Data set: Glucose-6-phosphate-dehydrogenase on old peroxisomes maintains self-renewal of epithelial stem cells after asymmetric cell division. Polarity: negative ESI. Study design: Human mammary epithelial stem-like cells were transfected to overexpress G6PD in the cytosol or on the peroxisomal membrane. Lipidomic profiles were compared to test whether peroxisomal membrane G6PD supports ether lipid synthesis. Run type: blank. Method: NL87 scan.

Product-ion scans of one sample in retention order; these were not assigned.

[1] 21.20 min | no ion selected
strong (>30%): 703.400 709.800 743.200 757.100 785.600 815.400 851.300 874.600 880.900 893.800

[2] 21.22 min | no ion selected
strong (>30%): 724.400 732.100 742.100 761.700 770.900 783.700 836.300 859.400 871.500 876.300

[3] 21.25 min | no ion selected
strong (>30%): 710.700 739.200 756.000 763.300 791.800 798.300 861.300 880.600 884.300 916.700

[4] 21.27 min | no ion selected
strong (>30%): 717.700 724.300 806.400 807.600 829.700 846.300 849.100 865.600 879.700 911.900

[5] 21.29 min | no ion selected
strong (>30%): 710.100 735.500 740.700 769.000 772.700 775.300 782.800 818.900 834.300 861.100

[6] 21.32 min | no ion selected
strong (>30%): 727.500 747.900 753.800 767.500 797.000 832.700 859.800 875.200 885.600 891.900

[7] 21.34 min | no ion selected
strong (>30%): 705.900 742.000 771.500 781.800 788.100 825.300 844.700 860.400 877.000 900.300

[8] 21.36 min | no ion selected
strong (>30%): 704.100 717.100 737.600 768.400 796.700 842.900 845.500 852.000 858.500 875.100

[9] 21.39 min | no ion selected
strong (>30%): 706.400 775.600 782.100 791.000 797.500 814.100 827.000 857.700 879.700 916.500

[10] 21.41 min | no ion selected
strong (>30%): 730.800 734.500 839.500 862.700 865.400 869.100 878.100 888.300 901.100 907.600

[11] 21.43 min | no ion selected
strong (>30%): 716.100 725.200 748.200 754.600 758.600 761.000 771.500 784.300 789.400 850.900

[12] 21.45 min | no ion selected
strong (>30%): 727.100 776.500 788.900 828.800 832.900 847.600 851.800 894.200 908.200 918.400
